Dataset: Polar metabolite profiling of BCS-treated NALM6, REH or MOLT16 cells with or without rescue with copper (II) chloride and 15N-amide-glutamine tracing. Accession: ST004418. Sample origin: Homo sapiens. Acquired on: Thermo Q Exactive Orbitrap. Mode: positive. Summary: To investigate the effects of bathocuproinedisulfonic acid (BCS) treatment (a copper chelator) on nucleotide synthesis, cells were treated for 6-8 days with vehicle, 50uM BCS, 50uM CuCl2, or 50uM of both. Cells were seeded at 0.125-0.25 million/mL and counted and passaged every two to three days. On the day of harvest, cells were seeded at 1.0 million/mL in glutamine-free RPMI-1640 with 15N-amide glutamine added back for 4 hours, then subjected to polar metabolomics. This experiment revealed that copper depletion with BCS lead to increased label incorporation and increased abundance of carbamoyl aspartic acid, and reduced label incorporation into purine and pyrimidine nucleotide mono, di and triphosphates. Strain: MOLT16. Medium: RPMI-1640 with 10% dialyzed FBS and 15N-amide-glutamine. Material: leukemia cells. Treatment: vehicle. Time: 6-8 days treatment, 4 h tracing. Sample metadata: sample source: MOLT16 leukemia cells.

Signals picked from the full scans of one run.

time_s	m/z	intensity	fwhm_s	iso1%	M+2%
180	178.159	1.7e5	51	-	-
180	194.093	1.6e5	40	-	-
180	194.045	1.3e5	12	-	-
182	114.055	7.3e5	22	-	-
182	555.109	7.1e5	40	-	-
182	146.981	6.8e5	41	-	-
182	332.330	2.8e5	48	-	-
182	167.076	2.5e5	15	-	-
182	166.092	2.2e5	32	-	-
182	289.102	1.7e5	67	-	-
182	188.129	1.6e5	12	-	-
182	272.095	1.5e5	19	-	-
182	307.037	1.3e5	7	-	-
183	170.118	3.7e5	29	-	-
183	339.081	2.4e5	55	-	-
183	324.063	1.6e5	34	-	-
183	281.139	1.5e5	13	-	-
183	136.039	1.3e5	12	-	-
183	208.170	1.3e5	6	-	-
185	141.066	7.5e5	25	-	-
185	180.113	6.1e5	19	-	-
185	185.045	5.7e5	19	-	-
185	253.081	5.2e5	34	26	-
185	437.165	2.2e5	28	-	-
185	207.124	1.5e5	16	-	-
185	292.091	1.5e5	16	-	-
185	210.087	1.4e5	6	-	-
186	265.081	1.3e5	12	-	-
186	209.092	1.3e5	6	-	-
188	132.066	4.1e5	29	-	-
188	294.108	3.3e5	29	-	-
188	246.169	2.8e5	16	-	-
188	335.084	2.2e5	9	-	-
188	284.087	1.4e5	9	-	-
188	198.076	1.4e5	10	-	-
188	775.634	1.3e5	7	-	-
189	297.107	9.1e5	57	-	-
189	338.133	2.6e5	35	-	-
189	308.123	2.1e5	16	-	-
189	253.128	1.9e5	15	-	-
189	234.077	1.6e5	15	-	-
189	354.128	1.5e5	25	-	-
191	267.097	2.7e5	79	-	-
191	312.114	1.5e5	12	-	-
191	447.113	1.2e5	10	-	-
192	130.086	5.9e5	16	-	-
192	148.097	3.6e5	16	-	-
192	257.112	1.7e5	61	-	-
192	187.072	1.7e5	28	-	-
192	194.118	1.3e5	16	-	-
192	123.081	1.2e5	9	-	-
194	101.071	9.2e5	6	-	-
194	304.299	6.1e5	55	33	-
194	266.113	6.0e5	26	-	-
194	140.082	5.1e5	7	-	-
194	140.071	2.7e5	19	-	-
194	233.085	2.2e5	31	-	-
194	182.093	2.1e5	20	-	-
194	259.128	1.8e5	9	-	-
194	184.108	1.7e5	13	-	-
194	160.087	1.3e5	16	-	-
194	264.078	1.3e5	9	-	-
195	498.880	4.1e5	36	-	-
195	316.065	2.2e5	45	-	-
195	350.058	2.2e5	36	-	-
195	224.103	1.6e5	31	-	-
195	131.060	1.5e5	22	-	-
195	248.102	1.5e5	12	-	-
195	357.091	1.3e5	13	-	-
195	500.876	1.2e5	10	-	-
197	126.055	5.7e5	36	-	-
197	311.086	4.6e5	32	-	-
197	196.108	4.2e5	28	-	-
197	414.113	3.7e5	13	-	-
197	167.095	3.4e5	41	-	-
197	443.092	3.0e5	32	-	-
197	501.135	1.9e5	25	-	-
197	212.103	1.6e5	16	-	-
197	123.100	1.6e5	79	-	-
198	327.117	7.4e5	42	-	-
198	446.111	4.8e5	119	-	-
198	303.070	2.9e5	16	-	-
198	626.010	2.7e5	19	-	-
198	184.085	2.6e5	22	-	-
198	254.113	2.3e5	18	-	-
198	287.123	1.8e5	80	-	-
198	167.089	1.6e5	13	-	-
198	200.092	1.3e5	15	-	-
198	164.144	1.3e5	33	-	-
200	329.097	7.6e5	17	-	-
200	139.087	6.5e5	17	-	-
200	374.126	3.2e5	29	-	-
200	243.112	2.6e5	13	-	-
201	185.083	4.0e5	15	-	-
201	343.129	2.4e5	13	-	-
201	596.038	1.7e5	20	-	-
201	226.119	1.6e5	51	-	-
202	207.074	8.7e5	13	-	-
202	156.066	6.2e5	109	-	-
202	239.175	5.2e5	23	-	-
202	186.090	4.2e5	20	-	-
202	142.050	4.0e5	87	-	-
202	222.097	2.6e5	16	-	-
202	547.060	2.4e5	54	-	-
202	698.977	1.6e5	23	-	-
202	309.226	1.6e5	36	-	-
202	154.050	1.6e5	20	-	-
202	271.044	1.3e5	23	-	-
204	134.081	6.8e5	16	-	-
204	371.107	2.5e5	83	-	-
204	116.071	2.4e5	26	-	-
204	239.102	2.0e5	44	-	-
204	133.079	1.8e5	55	-	-
204	289.065	1.7e5	12	-	-
204	242.113	1.7e5	16	-	-
204	128.107	1.5e5	42	-	-
204	265.081	1.4e5	16	-	-
205	193.078	3.7e5	17	-	-
205	169.061	3.4e5	17	-	-
205	100.039	3.0e5	19	-	-
205	204.123	2.5e5	28	-	-
205	484.901	2.4e5	39	-	-
205	254.077	1.6e5	19	-	-
205	211.089	1.5e5	15	-	-
205	302.105	1.5e5	16	-	-
205	442.912	1.5e5	15	-	-
205	324.118	1.3e5	10	-	-
205	72.044	1.2e5	12	-	-
207	668.012	5.0e5	29	-	-
207	144.066	4.1e5	36	-	-
207	328.076	2.4e5	36	-	-
207	328.063	2.3e5	16	-	-
207	599.057	2.2e5	20	-	-
207	245.065	1.7e5	10	-	-
207	246.097	1.3e5	12	-	-
208	910.847	6.5e5	23	42	40
208	152.071	3.7e5	20	-	-
208	235.068	2.8e5	16	-	-
208	907.888	2.5e5	22	-	-
208	284.123	2.4e5	51	-	-
208	461.358	1.9e5	57	-	-
208	318.080	1.8e5	16	-	-
208	190.108	1.7e5	35	-	-
210	174.103	1.4e5	35	-	-
210	344.226	1.2e5	23	-	-
211	269.112	4.7e5	54	-	-
211	881.871	4.0e5	19	-	-
211	118.123	3.1e5	20	-	-
211	532.015	2.8e5	32	-	-
211	128.071	1.9e5	119	-	-
211	420.317	1.7e5	113	-	-
211	877.911	1.6e5	7	-	-
211	97.101	1.2e5	6	-	-
213	165.066	7.7e5	26	-	-
213	111.055	7.4e5	28	-	-
213	548.011	3.2e5	26	-	-
213	323.103	2.8e5	16	-	-
213	360.111	2.2e5	17	-	-
213	115.039	2.1e5	16	-	-
213	302.049	1.9e5	16	-	-
213	270.096	1.9e5	9	-	-
213	208.170	1.8e5	23	-	-
214	156.077	6.4e5	16	-	-
214	905.891	5.7e5	23	52	-
214	894.847	4.8e5	17	35	35
214	114.068	2.6e5	16	-	-
214	669.007	2.6e5	30	-	-
214	232.154	2.5e5	15	-	-
214	157.061	2.4e5	19	-	-
214	138.066	2.0e5	12	-	-
214	268.049	1.7e5	9	-	-
215	260.112	5.6e5	19	-	-
215	234.133	3.5e5	46	-	-
215	483.908	2.1e5	36	-	-
215	150.103	2.0e5	62	-	-
215	326.133	1.5e5	19	-	-
215	882.868	1.5e5	16	-	-
215	721.503	1.4e5	23	-	-
215	309.107	1.4e5	9	-	-
215	744.552	1.3e5	9	-	-
217	159.077	8.1e5	64	-	-
217	269.045	7.0e5	12	-	-
217	235.007	3.9e5	19	-	-
217	199.027	3.3e5	16	-	-
217	158.081	2.5e5	49	-	-
217	572.008	2.3e5	20	-	-
217	453.932	2.1e5	32	-	-
217	305.093	1.9e5	10	-	-
217	273.107	1.6e5	10	-	-
217	173.092	1.4e5	16	-	-
217	150.079	1.2e5	12	-	-
217	198.149	1.2e5	16	-	-
218	262.091	3.4e5	42	-	-
218	150.055	3.3e5	32	-	-
218	395.088	2.1e5	12	-	-
218	453.161	1.9e5	46	-	-
218	329.004	1.4e5	20	-	-
220	174.076	9.3e5	75	-	-
220	685.015	4.7e5	23	41	-
220	523.956	3.9e5	19	-	-
